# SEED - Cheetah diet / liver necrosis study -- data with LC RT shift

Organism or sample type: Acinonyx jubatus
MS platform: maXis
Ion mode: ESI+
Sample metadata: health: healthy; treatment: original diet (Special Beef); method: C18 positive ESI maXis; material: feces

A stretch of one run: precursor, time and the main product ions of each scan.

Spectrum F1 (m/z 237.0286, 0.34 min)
strong (>30%): 100.9912 116.9632 128.9859 146.9959
medium (5-30%): 72.9377 84.9597 110.9745 119.0006 134.9728 165.0079

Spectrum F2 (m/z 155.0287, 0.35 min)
strong (>30%): 95.0607 110.9756 128.9858 146.9969
medium (5-30%): 66.9856 96.0649 100.9920 101.0173 112.0854
weak (<5%): 83.0637

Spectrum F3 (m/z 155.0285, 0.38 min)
strong (>30%): 95.0602 110.9744 128.9861 146.9963
medium (5-30%): 83.0593 92.0134 100.9911 112.0881
weak (<5%): 82.0669 96.0639

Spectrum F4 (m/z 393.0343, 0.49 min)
strong (>30%): 156.9811 174.9915 193.0019
medium (5-30%): 128.9841 138.9707 175.9946 211.0135 256.9986 275.0071 293.0164

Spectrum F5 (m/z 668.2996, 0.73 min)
strong (>30%): 126.0547 186.1243 204.0869 214.1180 319.1621
medium (5-30%): 169.0990 215.1189 285.1098 417.1965 522.2390

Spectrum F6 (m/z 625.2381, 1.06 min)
strong (>30%): 622.0292
medium (5-30%): 540.0062 558.0175 623.0326
weak (<5%): 331.9531 393.9708 455.9893 475.9938 477.9905 541.0106

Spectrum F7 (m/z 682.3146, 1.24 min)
strong (>30%): 186.1233 204.0853 214.1179 333.1769
medium (5-30%): 126.0545 200.1408 215.1217 228.1351 417.1973 536.2526

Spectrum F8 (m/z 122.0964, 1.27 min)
strong (>30%): 77.0390 79.0549 103.0546 105.0701
medium (5-30%): 104.0568 105.0442 106.0739
weak (<5%): 80.0571 81.0347 95.0506

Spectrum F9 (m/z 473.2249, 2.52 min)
strong (>30%): 195.0768 223.0711
medium (5-30%): 116.0703 196.0795 224.0746 294.1447 322.1394
weak (<5%): 122.0581 213.0876 232.1427

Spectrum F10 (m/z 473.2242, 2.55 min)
strong (>30%): 195.0766 223.0715
medium (5-30%): 116.0705 196.0789 224.0740 294.1447 322.1404
weak (<5%): 161.0702 213.0885 232.1454

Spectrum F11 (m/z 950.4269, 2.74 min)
strong (>30%): 950.4244
medium (5-30%): 138.0543 168.0663 204.0886 245.1149 383.1926 553.2691 650.3147 651.3094 707.3334

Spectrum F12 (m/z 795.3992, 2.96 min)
strong (>30%): 126.0552 204.0872 219.1344 228.1339 296.1956 341.2174 429.2375 431.2127 446.2609 649.3392

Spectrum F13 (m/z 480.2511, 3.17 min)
strong (>30%): 177.0543
medium (5-30%): 145.0280 173.1289 178.0567 309.0997
weak (<5%): 86.0977 110.0714 201.1231 305.1375 477.2684

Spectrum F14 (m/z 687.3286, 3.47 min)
strong (>30%): 267.1174 293.0955
medium (5-30%): 104.0530 159.0589 189.0690 206.1173 231.1709 234.1128 294.0985 392.1643

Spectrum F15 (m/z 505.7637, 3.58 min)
strong (>30%): 255.0652
medium (5-30%): 120.0813 256.0686
weak (<5%): 267.1507 373.2084

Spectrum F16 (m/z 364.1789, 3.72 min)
strong (>30%): 285.0766
medium (5-30%): 126.0221 137.0451 193.1593 221.1540 242.0581 270.0510 286.0778
weak (<5%): 194.1627 229.0874

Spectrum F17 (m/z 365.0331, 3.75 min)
strong (>30%): 285.0768
medium (5-30%): 126.0203 193.1595 270.0519 271.0554 286.0803
weak (<5%): 209.0930 221.1527 229.0860 242.0565

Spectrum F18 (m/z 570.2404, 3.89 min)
strong (>30%): 570.2406
medium (5-30%): 115.0852 136.0763 177.0539 215.1362 299.1324 551.2260 552.2299 553.2562 554.2780

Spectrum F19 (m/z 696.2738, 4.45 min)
strong (>30%): 696.2729
medium (5-30%): 518.2527 534.2215 535.2215
weak (<5%): 148.0042 423.0832 497.0816 516.2095 536.2184 680.3040

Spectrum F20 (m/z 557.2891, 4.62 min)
strong (>30%): 554.2461 555.2480
medium (5-30%): 148.0049 536.2360
weak (<5%): 500.2137 506.2299 518.2274 524.2427 537.2400 557.2820

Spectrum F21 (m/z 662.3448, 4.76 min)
strong (>30%): 462.2658
medium (5-30%): 126.0215 208.0641 337.2520 338.2577 463.2709 464.2709 480.2784 481.2789
weak (<5%): 227.1788

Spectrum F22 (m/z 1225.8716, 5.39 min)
strong (>30%): 355.2640 373.2746 374.2778 817.5831
medium (5-30%): 356.2672 391.2849 799.5728 800.5763 818.5869
weak (<5%): 819.5894

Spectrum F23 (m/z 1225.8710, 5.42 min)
strong (>30%): 355.2639 373.2745
medium (5-30%): 356.2672 374.2778 391.2848 799.5726 817.5822 818.5859
weak (<5%): 375.2807 800.5754

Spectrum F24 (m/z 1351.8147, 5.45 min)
strong (>30%): 423.3634 441.3726
medium (5-30%): 159.0283 424.3641 442.3778 599.3926 617.4061 635.4147 797.4692 943.5300

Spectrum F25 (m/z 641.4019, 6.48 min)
strong (>30%): 641.4020
medium (5-30%): 277.2137

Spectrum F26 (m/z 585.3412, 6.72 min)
strong (>30%): 355.2641
medium (5-30%): 245.1519 356.2681
weak (<5%): 177.0528 199.1479 213.1656 227.1454 259.1681 261.1873 319.2403

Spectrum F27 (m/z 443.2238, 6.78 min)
strong (>30%): 402.1985 420.2084
medium (5-30%): 403.2003 404.1961 421.2148 422.2051 438.2132
weak (<5%): 120.0817 402.1389 439.2232

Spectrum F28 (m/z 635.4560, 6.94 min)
strong (>30%): 337.2055 355.2161
medium (5-30%): 243.0906 319.1942 338.2102 356.2179 373.2285 635.4586
weak (<5%): 225.0818 261.0988

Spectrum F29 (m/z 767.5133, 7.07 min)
strong (>30%): 767.5131
medium (5-30%): 208.0616 337.2539 338.2559 462.2707
weak (<5%): 706.9813

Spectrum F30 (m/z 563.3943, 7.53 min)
strong (>30%): 383.3324 401.3401 402.3432
medium (5-30%): 97.0662 177.1293 207.2126 229.1543 365.3212 384.3355 403.3483

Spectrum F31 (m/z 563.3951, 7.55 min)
strong (>30%): 383.3326 401.3410 402.3445
medium (5-30%): 97.0661 177.1269 207.2101 215.1412 229.1591 365.3181 384.3357

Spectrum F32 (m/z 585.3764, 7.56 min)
strong (>30%): 585.3781

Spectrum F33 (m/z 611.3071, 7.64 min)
strong (>30%): 611.3081
medium (5-30%): 123.0402
weak (<5%): 609.7636

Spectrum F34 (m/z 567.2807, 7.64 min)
strong (>30%): 567.2812
weak (<5%): 264.1053

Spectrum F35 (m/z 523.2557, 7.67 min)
strong (>30%): 523.2558
medium (5-30%): 193.0893 483.3470
weak (<5%): 325.1274

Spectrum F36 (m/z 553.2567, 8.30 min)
strong (>30%): 550.6279 551.6304 553.2590
medium (5-30%): 197.1158 221.1218 233.1096 298.3548 419.1739

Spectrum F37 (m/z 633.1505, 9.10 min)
strong (>30%): 633.1483
medium (5-30%): 184.8867 197.0779 225.0452 267.0058 299.0561 357.0655
weak (<5%): 223.0639 301.0554 356.0656

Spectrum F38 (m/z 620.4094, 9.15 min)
strong (>30%): 477.9905 540.0062 558.0165
medium (5-30%): 331.9537 393.9700 413.9820 415.9751 455.9860 475.9935 620.4114

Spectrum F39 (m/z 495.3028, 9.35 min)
strong (>30%): 495.3005
medium (5-30%): 109.1021 123.0410 184.8870 237.1096 321.1301 493.2263 493.3122

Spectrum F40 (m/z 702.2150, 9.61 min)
strong (>30%): 223.0635 225.0455 285.0088 299.0603 355.0696 356.0732
medium (5-30%): 209.0790 266.9998 341.0171 699.4523

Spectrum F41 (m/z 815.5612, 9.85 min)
strong (>30%): 815.5583
weak (<5%): 237.1144 352.8003

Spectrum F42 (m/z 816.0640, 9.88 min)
strong (>30%): 816.0599
medium (5-30%): 123.0430 147.0090 237.1080 265.1383 283.1114 290.9939 295.1188 369.1861 814.5558

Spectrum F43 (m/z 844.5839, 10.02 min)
strong (>30%): 844.5768
medium (5-30%): 249.1109 281.1006 283.1207

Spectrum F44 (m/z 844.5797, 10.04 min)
strong (>30%): 844.5820
medium (5-30%): 181.0856 223.0927
weak (<5%): 261.1500

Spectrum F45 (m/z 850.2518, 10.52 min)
strong (>30%): 299.0611 355.0697 356.0704 359.0275 371.1021
medium (5-30%): 223.0633 281.0502 357.0681 361.0271 429.0894

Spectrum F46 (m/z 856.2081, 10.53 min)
strong (>30%): 856.2083
medium (5-30%): 107.9667 211.0963 355.0659 356.0709 357.0686 371.0918 373.1024 383.1703 431.0820

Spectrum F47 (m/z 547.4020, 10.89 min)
strong (>30%): 137.0582 193.0138 209.0801 305.1370
medium (5-30%): 123.0432 165.0578 181.0818 306.1422 323.1446 545.3901

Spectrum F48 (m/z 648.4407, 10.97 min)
strong (>30%): 648.4417
medium (5-30%): 123.0430
weak (<5%): 80.9475 181.0841 209.0775 224.1050 237.1071 251.1261 307.1562 313.1684

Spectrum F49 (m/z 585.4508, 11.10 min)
strong (>30%): 585.4499
medium (5-30%): 90.9761 123.0415 132.9892 181.0844 209.0773 325.1275 529.3938 582.3701 583.3203

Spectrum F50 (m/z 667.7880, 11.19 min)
strong (>30%): 667.7894
weak (<5%): 107.9669 123.0403 158.9643 177.0901 223.0925 226.9521 267.1227 327.1436 665.4384

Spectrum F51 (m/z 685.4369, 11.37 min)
strong (>30%): 685.4370

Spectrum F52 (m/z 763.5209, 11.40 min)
strong (>30%): 101.0714
medium (5-30%): 102.0743 123.0397 158.9649 226.9535 271.1185 323.1401
weak (<5%): 90.9744 761.4695

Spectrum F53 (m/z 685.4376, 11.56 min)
strong (>30%): 685.4378
weak (<5%): 90.9766 158.9655 179.0660 197.0791 226.9560 237.1099 343.2232 683.3319 683.4419

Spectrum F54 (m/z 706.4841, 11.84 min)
strong (>30%): 706.4813
medium (5-30%): 132.9883 158.9633 216.9229 226.9502
weak (<5%): 123.0415 162.9960 200.9525 233.0264 294.9367

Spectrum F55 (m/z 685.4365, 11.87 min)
strong (>30%): 685.4376
medium (5-30%): 123.0410 158.9652 181.0851 191.0296 209.0832 216.9211 226.9510 683.4323
weak (<5%): 82.9461

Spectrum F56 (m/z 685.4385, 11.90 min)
strong (>30%): 685.4363
medium (5-30%): 90.9773 123.0423 158.9634 216.9249 243.9403
weak (<5%): 135.0015 226.9488 255.1564 683.3543

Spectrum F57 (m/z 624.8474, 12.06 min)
strong (>30%): 622.0288
medium (5-30%): 158.9634 216.9241 226.9515 475.9848 540.0040 558.0208 623.0338
weak (<5%): 90.9766 477.9929

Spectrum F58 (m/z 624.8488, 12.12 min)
strong (>30%): 622.0298
medium (5-30%): 158.9645 216.9225 226.9512 540.0069 623.0348
weak (<5%): 90.9773 218.9174 475.9923 558.0247

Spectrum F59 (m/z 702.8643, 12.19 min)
strong (>30%): 226.9514
medium (5-30%): 90.9780 158.9651 280.8962 294.9390 362.9309
weak (<5%): 227.9578 430.9125

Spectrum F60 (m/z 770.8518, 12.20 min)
strong (>30%): 226.9512
medium (5-30%): 90.9793 158.9639 227.9519 280.8957 282.8911 294.9347 362.9274 430.9097
